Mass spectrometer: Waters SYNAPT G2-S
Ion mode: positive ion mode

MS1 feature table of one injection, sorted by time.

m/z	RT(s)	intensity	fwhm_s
753.448	78	6.0e3	9
556.443	78	4.4e3	13
522.355	80	7.6e4	9
376.319	83	3.2e3	11
341.305	85	6.1e3	9
374.303	85	5.7e3	11
714.469	91	2.6e6	6
719.424	91	1.5e6	6
473.192	91	2.5e5	6
307.129	91	1.8e5	6
159.076	91	1.6e5	6
741.479	91	6.3e4	6
735.398	93	1.5e6	6
344.316	95	6.8e4	6
358.368	100	2.5e4	9
582.273	102	3.7e4	43
672.523	104	3.8e3	9
524.371	106	1.7e5	9
546.353	106	1.8e4	13
562.327	106	9.5e3	13
643.332	106	3.7e3	36
628.499	106	3.5e3	10
430.389	109	2.4e4	11
400.378	109	8.8e3	13
256.264	109	4.6e3	10
482.323	111	2.0e4	10
341.305	111	4.9e3	8
376.319	111	4.5e3	8
540.447	113	3.3e3	12
372.347	115	5.3e3	6
388.393	117	3.9e3	17
1125.827	126	4.3e3	64
394.329	138	1.6e4	10
372.347	138	1.2e4	8
719.442	138	3.4e3	38
744.583	147	4.9e3	34
700.556	151	5.5e3	10
284.295	153	1.5e4	10
656.530	155	4.8e3	10
612.504	157	4.9e3	13
310.310	161	9.2e3	11
568.477	161	4.6e3	13
473.300	166	4.8e4	7
668.481	170	4.0e3	130
368.425	202	9.0e3	92
565.355	209	3.8e3	196
299.161	211	3.7e3	359
814.074	213	6.9e3	83
683.424	213	4.6e3	236
580.429	215	4.2e3	104
615.957	217	3.3e4	164
748.035	217	1.9e4	195
601.941	217	1.0e4	305
557.412	217	9.8e3	128
682.998	217	5.2e3	147
836.087	217	4.4e3	83
548.900	217	3.4e3	72
258.279	217	3.3e3	359
312.326	219	2.2e4	8
860.666	219	1.4e4	132
791.560	219	1.3e4	92
563.415	219	7.2e3	94
774.563	219	6.2e3	6
756.537	219	4.4e3	25
651.469	219	3.5e3	98
593.442	221	4.0e4	141
704.009	221	2.9e4	170
1080.798	221	1.6e4	105
606.942	221	6.2e3	81
501.340	221	3.5e3	279
594.946	221	3.3e3	119
615.455	223	4.6e4	207
571.428	223	3.0e4	134
904.693	223	1.7e4	102
992.745	223	1.6e4	100
638.471	223	1.6e4	179
1124.824	223	1.5e4	93
579.426	223	1.4e4	219
549.917	223	1.2e4	128
594.445	223	1.1e4	141
393.298	223	9.7e3	226
584.928	223	8.0e3	112
535.399	223	6.7e3	147
527.904	223	6.6e3	132
814.574	223	4.9e3	66
443.304	223	4.4e3	189
696.437	223	4.0e3	418
749.038	223	3.6e3	77
1038.777	223	3.5e3	89
338.342	226	1.9e5	11
321.315	226	1.7e4	13
1052.767	226	6.0e3	77
303.304	226	4.9e3	17
360.323	226	3.8e3	45
513.387	226	3.4e3	206
948.719	228	1.5e4	106
1169.854	228	9.5e3	102
217.018	228	8.0e3	108
419.315	228	6.0e3	134
1184.845	228	5.1e3	69
1101.730	228	4.1e3	77
1189.783	228	4.0e3	83
1057.704	228	3.8e3	88
150.027	228	3.7e3	211
609.281	228	3.7e3	130
558.416	228	3.2e3	173
969.651	228	3.2e3	92
496.876	230	5.6e3	102
616.959	230	4.5e3	106
1145.756	230	3.6e3	81
770.048	232	1.4e4	160
1037.775	232	9.8e3	90
540.902	232	8.4e3	123
964.714	232	5.9e3	91
1008.740	232	5.9e3	87
712.508	232	4.4e3	153
640.535	232	4.4e3	111
703.507	234	3.8e4	264
681.996	234	3.3e4	170
725.520	234	3.1e4	183
747.533	234	2.4e4	186
549.415	234	1.9e4	147
571.930	234	1.9e4	123
876.661	234	5.0e3	132
857.599	234	3.3e3	90
659.481	236	4.9e4	174
596.509	236	3.6e3	117
505.378	236	3.3e3	23
1097.797	236	3.2e3	110
413.266	238	8.9e4	274
637.468	238	4.9e4	171
457.271	238	2.3e4	200
579.928	238	8.1e3	245
813.573	238	7.9e3	83
430.243	238	6.3e3	317
557.915	238	5.6e3	149
607.443	238	5.6e3	88
415.273	238	4.5e3	81
650.968	238	3.7e3	83
1082.804	238	3.7e3	106
503.308	238	3.4e3	172
441.297	240	7.1e4	181
601.439	240	1.6e4	305
816.640	240	1.1e4	132
562.916	240	8.7e3	124
518.889	240	8.0e3	111
770.549	240	7.7e3	83
920.688	240	5.2e3	104
1036.772	242	1.5e4	100
728.588	242	7.2e3	115
1126.830	242	3.6e3	95
1053.770	242	3.4e3	121
527.401	245	1.3e4	115
772.614	245	9.2e3	112
1170.857	247	4.1e3	75
442.301	249	2.0e4	184
726.022	251	2.4e4	224
541.404	251	6.4e3	111
505.388	251	6.1e3	126
628.955	251	4.5e3	95
529.371	251	4.4e3	281
702.501	253	8.9e3	23
550.418	253	5.3e3	105
1168.850	255	1.4e4	100
784.491	255	3.5e3	141
822.482	257	8.1e4	8
219.174	257	1.4e4	8
684.562	257	5.9e3	130
519.390	257	5.7e3	98
803.545	257	4.0e3	23
579.360	257	3.5e3	394
774.563	259	6.8e3	9
483.373	259	3.9e3	92
340.350	261	4.0e3	34
906.686	264	4.1e3	54
414.269	266	2.3e4	274
415.254	266	5.2e3	253
497.378	266	4.1e3	126
1013.676	266	3.5e3	86
906.701	266	3.2e3	51
429.240	268	2.3e4	302
455.313	268	1.5e4	169
337.274	272	4.0e3	12
421.329	274	3.2e3	102
798.563	277	6.6e3	10
800.578	279	5.8e3	15
426.218	283	3.2e3	362
728.521	285	1.7e4	11
675.543	288	5.2e4	6
228.105	288	3.5e3	359
458.275	292	7.6e3	143
456.316	292	4.9e3	147
485.302	292	4.7e3	134
778.538	294	3.7e4	8
754.537	294	2.9e4	12
678.507	296	5.9e4	8
471.287	296	5.9e3	154
340.353	296	4.4e3	53
469.329	298	1.0e4	156
701.559	300	3.9e4	8
